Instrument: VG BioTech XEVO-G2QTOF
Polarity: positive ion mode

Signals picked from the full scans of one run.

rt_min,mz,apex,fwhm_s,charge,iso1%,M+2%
8.94,142.121,4.2e2,1,-,-,-
8.94,279.228,4.1e2,0,-,-,-
8.98,112.518,4.6e2,1,-,-,-
8.98,90.508,4.7e2,1,-,-,-
8.99,139.987,5.5e2,9,-,-,-
9.01,279.231,4.4e2,2,-,-,-
9.06,139.984,4.0e2,1,-,-,-
9.09,478.299,1.1e3,1,-,-,-
9.09,478.291,1.2e3,3,-,-,-
9.09,142.122,4.3e2,3,-,-,-
9.09,284.337,5.0e2,1,-,-,-
9.10,520.326,1.1e3,1,-,-,-
9.10,90.505,6.0e2,2,-,-,-
9.12,111.521,6.2e2,4,-,-,-
9.12,521.357,5.0e2,1,-,-,-
9.13,521.335,8.3e2,2,-,-,-
9.13,139.988,7.0e2,5,-,-,-
9.14,142.122,4.1e2,1,1,17,-
9.14,139.988,5.5e2,2,-,-,-
9.15,521.350,5.7e2,2,1,28,-
9.16,353.277,6.0e2,1,-,-,-
9.17,142.123,4.9e2,1,-,-,-
9.17,354.264,4.1e2,1,-,-,-
9.17,261.219,4.7e2,2,-,-,-
9.18,553.289,4.1e2,1,1,30,-
9.19,520.347,5.4e2,1,1,28,-
9.19,139.990,4.7e2,2,-,-,-
9.19,279.225,4.0e2,1,-,-,-
9.20,142.122,5.7e2,1,-,-,-
9.20,261.223,5.1e2,2,-,-,-
9.22,111.521,5.0e2,3,-,-,-
9.22,184.982,6.4e2,1,-,-,-
9.22,130.049,4.2e2,1,-,-,-
9.24,139.987,7.1e2,3,-,-,-
9.26,186.978,4.1e2,1,-,-,-
9.27,113.017,4.0e2,2,-,-,-
9.27,90.505,7.0e2,2,-,-,-
9.30,520.345,5.8e2,1,-,-,-
9.31,520.338,4.9e2,2,-,-,-
9.31,184.989,5.5e2,1,-,-,-
9.32,90.507,4.8e2,1,-,-,-
9.33,139.986,6.8e2,5,-,-,-
9.33,520.332,4.1e2,1,-,-,-
9.38,184.985,8.3e2,12,-,-,-
9.41,142.122,5.2e2,2,-,-,-
9.43,111.521,5.8e2,13,-,-,-
9.45,184.981,6.9e2,1,-,-,-
9.45,142.119,4.5e2,1,-,-,-
9.45,184.986,8.5e2,2,-,-,-
9.45,186.985,5.2e2,1,-,-,-
9.51,111.521,5.6e2,2,-,-,-
9.53,184.985,7.4e2,3,-,-,-
9.59,354.411,4.8e2,4,-,-,-
9.60,111.521,7.0e2,3,-,-,-
9.65,142.125,4.2e2,1,-,-,-
9.66,224.166,5.1e2,1,-,-,-
9.66,255.232,4.3e2,2,-,-,-
9.67,90.506,6.5e2,4,-,-,-
9.69,139.988,7.4e2,15,-,-,-
9.69,186.979,4.2e2,0,-,-,-
9.74,111.518,4.7e2,1,-,-,-
9.74,184.981,6.1e2,2,-,-,-
9.79,90.506,7.3e2,5,-,-,-
9.80,113.017,4.2e2,3,1,14,-
9.80,184.986,9.7e2,10,-,-,-
9.81,142.122,5.3e2,2,-,-,-
9.82,186.981,4.2e2,4,-,-,-
9.82,496.342,6.1e2,1,-,-,-
9.83,224.166,4.1e2,0,-,-,-
9.83,496.330,4.5e2,1,-,-,-
9.83,496.349,6.7e2,1,-,-,-
9.83,111.520,5.5e2,1,-,-,-
9.84,142.126,4.4e2,1,-,-,-
9.85,255.231,4.3e2,3,1,23,-
9.91,184.985,9.1e2,9,-,-,-
9.92,255.233,4.0e2,1,-,-,-
9.93,112.518,4.3e2,2,-,-,-
9.96,142.123,5.1e2,2,-,-,-
9.97,90.508,7.7e2,1,-,-,-
10.00,111.521,6.8e2,8,-,-,-
10.00,186.982,4.2e2,1,-,-,-
10.03,113.017,4.6e2,2,-,-,-
10.04,142.121,6.1e2,2,-,-,-
10.04,112.517,4.7e2,1,-,-,-
10.04,186.980,5.8e2,2,-,-,-
10.09,90.503,4.8e2,1,-,-,-
10.11,139.988,7.5e2,19,-,-,-
10.11,142.120,6.3e2,1,-,-,-
10.14,186.980,4.4e2,4,-,-,-
10.14,283.267,4.3e2,2,1,18,-
10.14,90.506,6.9e2,5,-,-,-
10.15,90.508,4.6e2,1,-,-,-
10.15,142.123,6.7e2,2,-,-,-
10.16,283.264,5.1e2,3,-,-,-
10.20,184.987,7.4e2,1,-,-,-
10.23,283.262,7.0e2,1,-,-,-
10.24,90.502,4.3e2,1,-,-,-
10.24,113.016,5.0e2,2,-,-,-
10.25,283.275,4.5e2,1,-,-,-
10.27,113.017,4.5e2,2,-,-,-
10.27,142.120,6.1e2,1,-,-,-
10.29,224.164,5.0e2,3,-,-,-
10.32,113.017,4.3e2,1,-,-,-
10.32,224.166,4.9e2,3,-,-,-
10.33,283.267,8.3e2,2,-,-,-
10.36,283.261,6.9e2,2,-,-,-
10.37,283.265,6.9e2,3,-,-,-
10.37,223.991,5.2e2,2,-,-,-
10.38,142.124,8.1e2,3,-,-,-
10.38,224.166,5.4e2,3,-,-,-
10.42,283.263,7.3e2,2,-,-,-
10.44,173.133,5.7e2,3,-,-,-
10.46,255.212,4.2e2,3,-,-,-
10.47,130.050,5.0e2,1,-,-,-
10.49,141.984,4.1e2,4,-,-,-
10.49,112.522,4.0e2,1,-,-,-
10.50,113.016,4.8e2,1,-,-,-
10.50,90.506,8.0e2,6,-,-,-
10.51,112.519,5.4e2,3,-,-,-
10.51,90.502,5.4e2,0,-,-,-
10.52,186.981,4.2e2,4,-,-,-
10.53,111.521,9.6e2,1,-,-,-
10.54,283.265,7.3e2,1,-,-,-
10.55,283.260,6.8e2,3,1,32,-
10.56,283.264,8.4e2,3,-,-,-
10.56,283.270,4.5e2,1,-,-,-
10.58,90.508,4.7e2,2,-,-,-
10.60,163.039,4.2e2,1,-,-,-
10.60,186.981,4.9e2,4,-,-,-
10.63,223.988,5.1e2,4,-,-,-
10.69,186.981,6.0e2,2,-,-,-
10.69,140.995,4.2e2,1,-,-,-
10.70,112.519,5.4e2,1,-,-,-
10.70,184.985,1.1e3,8,-,-,-
10.71,91.503,4.4e2,1,-,-,-
10.72,111.521,8.4e2,9,-,-,-
10.73,139.987,9.2e2,11,-,-,-
10.73,113.017,5.4e2,3,-,-,-
10.73,283.265,4.1e2,1,-,-,-
10.73,90.505,7.7e2,5,-,-,-
10.76,283.261,5.7e2,2,-,-,-
10.76,184.984,9.6e2,2,-,-,-
10.77,186.982,5.7e2,1,-,-,-
10.78,267.269,5.2e2,3,-,-,-
10.79,607.269,6.4e2,1,-,-,-
10.80,608.245,5.2e2,1,-,-,-
10.81,607.240,7.3e2,1,-,-,-
10.82,606.261,4.5e2,2,-,-,-
10.82,607.228,4.2e2,1,-,-,-
10.83,606.238,4.7e2,3,-,-,-
10.84,281.245,8.5e2,1,-,-,-
10.85,263.235,8.0e2,1,1,17,-
10.86,255.232,7.6e2,6,-,-,-
10.86,110.019,4.1e2,2,-,-,-
10.87,263.238,7.6e2,1,-,-,-
10.87,281.246,9.1e2,1,-,-,-
10.87,617.420,5.4e2,1,-,-,-
10.87,297.242,5.2e2,2,-,-,-
10.87,153.127,5.5e2,2,-,-,-
10.87,317.210,4.2e2,2,-,-,-
10.88,223.989,4.1e2,4,-,-,-
10.88,465.382,5.0e2,1,-,-,-
10.88,591.387,4.4e2,2,1,33,-
10.89,615.389,4.1e2,1,-,-,-
10.89,599.420,5.6e2,1,-,-,-
10.89,421.352,5.6e2,4,-,-,-
10.89,746.552,4.4e2,1,-,-,-
10.90,482.406,4.5e2,2,1,30,-
10.90,465.378,4.3e2,2,-,-,-
10.90,263.238,9.1e2,3,-,-,-
10.90,547.360,4.8e2,3,-,-,-
10.90,723.467,4.3e2,3,-,-,-
10.90,623.287,4.6e2,2,1,40,-
10.90,377.325,8.9e2,6,-,-,-
10.90,265.251,4.4e2,3,-,-,-
10.91,249.257,9.1e2,4,-,-,-
10.93,279.233,1.1e3,3,-,-,-
10.93,352.323,6.2e2,2,-,-,-
10.93,333.305,4.2e2,2,-,-,-
10.93,109.101,4.0e2,3,-,-,-
10.93,297.240,7.4e2,2,-,-,-
10.93,435.297,5.4e2,3,-,-,-
10.93,614.487,4.5e2,4,1,48,-
10.93,153.128,5.9e2,4,-,-,-
10.93,299.202,7.4e2,2,-,-,-
10.93,85.076,7.3e2,4,-,-,-
10.93,284.274,5.4e2,1,-,-,-
10.93,635.425,4.0e2,3,-,-,-
10.94,635.412,5.7e2,1,-,-,-
10.94,233.152,7.9e2,2,-,-,-
10.94,352.318,4.7e2,1,-,-,-
10.94,144.980,5.0e2,1,-,-,-
10.94,649.411,4.2e2,1,-,-,-
10.94,600.402,1.2e3,1,-,-,-
10.94,171.150,6.6e2,1,-,-,-
10.94,250.152,4.0e2,1,-,-,-
10.94,399.253,4.0e2,1,-,-,-
10.95,365.250,5.6e2,2,-,-,-
10.95,581.394,5.6e2,1,-,-,-
10.95,459.306,5.5e2,1,-,-,-
10.95,662.414,5.3e2,1,-,-,-
10.95,601.419,7.2e2,2,-,-,-
10.95,382.254,4.6e2,4,-,-,-
10.95,167.106,8.1e2,4,-,-,-
10.95,316.206,6.1e2,1,-,-,-
10.95,315.200,5.3e2,2,-,-,-
10.95,226.178,4.5e2,1,-,-,-
10.95,482.396,4.5e2,2,-,-,-
10.95,365.256,4.3e2,2,-,-,-
10.95,598.405,4.1e2,1,-,-,-
10.95,381.241,1.0e3,3,-,-,-
10.95,255.235,4.3e2,1,-,-,-
10.95,251.178,4.1e2,1,-,-,-
10.95,438.372,4.4e2,1,-,-,-
10.95,268.081,4.4e2,1,-,-,-
10.95,482.414,4.2e2,4,-,-,-
10.96,615.383,7.5e2,1,-,-,-
10.96,482.406,6.3e2,1,-,-,-
10.96,526.439,5.4e2,1,-,-,-
10.96,163.111,5.8e2,3,-,-,-
10.97,633.423,5.5e2,0,-,-,-
10.97,438.381,4.8e2,1,-,-,-
10.98,415.281,5.1e2,1,-,-,-
10.98,421.357,4.7e2,1,-,-,-
10.98,333.299,4.2e2,1,-,-,-
10.98,297.245,5.0e2,2,-,-,-
10.98,153.130,5.7e2,1,-,-,-
10.98,377.317,4.5e2,1,-,-,-
10.99,146.981,5.2e2,6,-,-,-
10.99,377.332,6.2e2,1,-,-,-
10.99,144.985,4.7e2,1,-,-,-
10.99,279.234,4.1e2,1,-,-,-
11.00,225.170,6.8e2,3,-,-,-
11.00,297.242,4.5e2,1,-,-,-
11.00,149.023,8.5e2,8,-,-,-
11.00,226.179,5.1e2,3,-,-,-
11.01,110.020,4.3e2,2,-,-,-
11.01,255.234,5.3e2,1,-,-,-
11.01,333.293,4.3e2,2,-,-,-
11.01,279.232,5.7e2,3,-,-,-
11.01,85.076,1.2e3,5,-,-,-
11.01,255.232,4.9e2,2,-,-,-
11.02,181.124,8.6e2,1,-,-,-
11.02,149.025,7.3e2,2,-,-,-
11.02,240.160,5.4e2,0,-,-,-
11.02,268.275,4.4e2,1,-,-,-
11.02,615.404,4.4e2,4,-,-,-
11.02,282.254,4.2e2,1,-,-,-
11.03,356.351,9.1e2,3,-,-,-
11.03,226.181,5.7e2,3,-,-,-
11.04,297.244,4.8e2,3,-,-,-
11.05,525.225,5.3e2,2,1,33,-
11.05,153.128,5.6e2,1,-,-,-
11.05,609.275,5.8e2,2,-,-,-
11.05,356.361,4.2e2,2,-,-,-
11.05,285.221,9.5e2,1,-,-,-
11.05,124.086,5.3e2,9,-,-,-
11.05,255.232,4.1e2,1,-,-,-
11.06,235.182,4.3e2,2,-,-,-
11.06,100.076,4.2e2,3,-,-,-
11.06,609.264,6.5e2,1,-,-,-
11.06,315.248,5.2e2,1,-,-,-
11.06,282.251,5.0e2,1,-,-,-
11.06,171.140,4.3e2,1,-,-,-
11.06,255.237,4.2e2,2,-,-,-
11.06,225.167,9.6e2,2,-,-,-
11.06,279.233,4.9e2,2,-,-,-
11.07,181.120,9.0e2,3,-,-,-
11.07,200.162,4.4e2,1,-,-,-
11.07,268.275,4.7e2,1,-,-,-
11.08,171.149,1.0e3,13,-,-,-
11.08,146.980,6.1e2,4,-,-,-
11.08,599.416,5.9e2,1,-,-,-
11.08,225.164,5.4e2,1,-,-,-
11.08,225.171,8.1e2,1,-,-,-
11.08,226.182,4.3e2,1,-,-,-
11.08,659.217,7.4e2,0,-,-,-
11.09,207.160,4.9e2,2,-,-,-
11.09,153.137,4.3e2,2,-,-,-
11.09,184.130,5.4e2,2,-,-,-
11.10,267.271,1.0e3,1,-,-,-
11.10,144.979,1.3e3,1,-,-,-
11.10,624.275,9.1e2,1,-,-,-
11.10,669.252,4.0e2,2,-,-,-
11.10,1243.566,1.0e3,1,1,22,-
11.10,202.179,6.5e2,2,-,-,-
11.10,1240.500,5.3e2,1,-,-,-
11.10,611.320,4.3e2,1,-,-,-
11.10,1244.530,4.2e2,2,-,-,-
11.10,660.231,7.1e2,1,-,-,-
11.11,265.253,1.0e3,2,-,-,-
11.11,624.283,8.9e2,1,1,26,-
11.11,267.266,7.9e2,3,-,-,-
11.11,184.134,6.7e2,1,-,-,-
11.11,284.284,5.9e2,1,-,-,-
11.11,669.263,5.9e2,1,-,-,-
11.11,202.183,4.4e2,1,-,-,-
11.11,1244.557,4.2e2,1,1,28,-
11.11,102.130,4.4e2,1,-,-,-
11.11,637.269,4.2e2,2,-,-,-
11.12,624.268,6.6e2,1,-,-,-
11.12,1279.472,4.4e2,2,-,-,-
11.12,1240.527,9.0e2,1,-,-,-
11.12,153.137,6.1e2,2,-,-,-
11.12,181.121,4.5e2,4,-,-,-
11.13,146.980,8.8e2,9,-,-,-
11.13,130.159,4.2e2,3,-,-,-
11.13,240.163,4.9e2,2,-,-,-
11.13,207.157,4.1e2,3,-,-,-
11.13,284.291,5.3e2,1,-,-,-
11.13,142.096,4.5e2,1,-,-,-
11.14,624.280,4.0e2,1,-,-,-
11.14,609.271,1.0e3,2,1,47,15
11.14,200.165,7.1e2,4,-,-,-
11.14,338.341,9.8e2,3,1,31,-
11.15,235.179,4.5e2,4,-,-,-
11.15,202.180,7.3e2,6,-,-,-
11.15,279.232,4.3e2,5,-,-,-
11.15,153.135,4.4e2,2,-,-,-
11.15,599.409,4.4e2,1,-,-,-
11.15,236.148,4.9e2,2,1,27,-
11.16,283.259,4.7e2,1,-,-,-
11.16,525.230,4.1e2,3,-,-,-
11.16,158.119,4.5e2,3,-,-,-
11.16,245.113,4.3e2,2,-,-,-
11.16,184.134,7.6e2,3,-,-,-
11.16,200.129,5.2e2,2,-,-,-
11.16,236.143,4.9e2,0,-,-,-
11.16,240.160,7.6e2,6,-,-,-
11.16,235.185,4.1e2,3,-,-,-
11.17,153.138,5.5e2,1,-,-,-
11.17,226.180,7.6e2,5,-,-,-
11.17,283.288,5.4e2,1,-,-,-
11.17,207.161,4.2e2,1,-,-,-
11.18,641.256,5.4e2,1,-,-,-
11.18,632.230,4.9e2,2,-,-,-
11.18,632.241,5.9e2,1,-,-,-
11.18,625.266,4.8e2,1,1,54,-
11.18,525.223,5.1e2,1,-,-,-
11.19,637.265,1.2e3,2,-,-,-
11.19,591.261,7.2e2,1,-,-,-
11.19,236.145,4.3e2,1,-,-,-
11.19,625.256,4.7e2,1,-,-,-
11.19,641.264,4.4e2,1,1,52,-
11.19,236.141,4.2e2,1,-,-,-
11.19,283.273,5.7e2,1,-,-,-
11.19,631.235,1.1e3,2,-,-,-
11.19,200.165,7.8e2,1,-,-,-
11.20,272.277,8.6e2,1,-,-,-
11.20,146.985,6.3e2,0,-,-,-
11.20,283.268,4.1e2,1,-,-,-
11.20,236.149,4.1e2,1,-,-,-
11.20,184.130,6.6e2,1,-,-,-
11.21,226.177,6.2e2,1,-,-,-
11.21,622.271,4.5e2,1,-,-,-
11.21,525.234,4.4e2,1,-,-,-
11.21,622.258,4.1e2,1,-,-,-
11.22,621.279,8.1e2,1,-,-,-
11.22,270.280,4.8e2,1,-,-,-
11.22,130.159,5.1e2,4,-,-,-
11.22,200.166,6.8e2,4,-,-,-
11.22,181.123,5.2e2,1,-,-,-
11.23,338.347,6.0e2,1,-,-,-
11.23,592.278,1.2e3,1,-,-,-
11.23,200.128,5.1e2,4,-,-,-
11.23,153.139,5.9e2,2,-,-,-
11.23,621.268,7.4e2,2,1,36,-
11.24,202.183,4.9e2,1,-,-,-
11.24,271.278,6.9e2,1,-,-,-
11.24,171.154,4.7e2,1,-,-,-
11.24,143.126,6.5e2,5,-,-,-
11.24,181.121,5.1e2,1,-,-,-
11.24,299.201,4.7e2,1,-,-,-
11.25,621.283,5.3e2,1,-,-,-
11.25,338.335,4.7e2,1,-,-,-
11.25,236.143,5.6e2,3,-,-,-
11.25,202.180,8.3e2,7,1,14,-
11.25,158.117,5.5e2,2,-,-,-
11.26,525.226,7.5e2,3,-,-,-
11.26,235.182,4.4e2,3,-,-,-
11.26,594.286,1.0e3,1,-,-,-
11.26,207.161,4.2e2,3,-,-,-
11.26,621.274,6.9e2,1,-,-,-
11.26,184.130,5.6e2,1,-,-,-
11.27,104.107,9.9e2,11,-,-,-
11.27,271.273,6.0e2,2,-,-,-
11.27,184.133,9.1e2,5,-,-,-
11.27,236.140,5.2e2,1,-,-,-
11.28,200.163,6.2e2,3,-,-,-
11.28,153.139,6.3e2,7,-,-,-
11.28,593.292,4.0e2,1,-,-,-
11.29,226.185,4.4e2,1,-,-,-
11.29,339.346,1.2e3,3,-,-,-
11.29,225.169,1.1e3,3,-,-,-
11.29,226.178,4.7e2,1,-,-,-
11.30,422.304,1.3e3,3,-,-,-
11.30,200.128,5.9e2,2,-,-,-
11.30,599.405,5.8e2,2,1,49,-
11.30,130.158,6.0e2,5,-,-,-
11.30,181.120,4.4e2,1,-,-,-
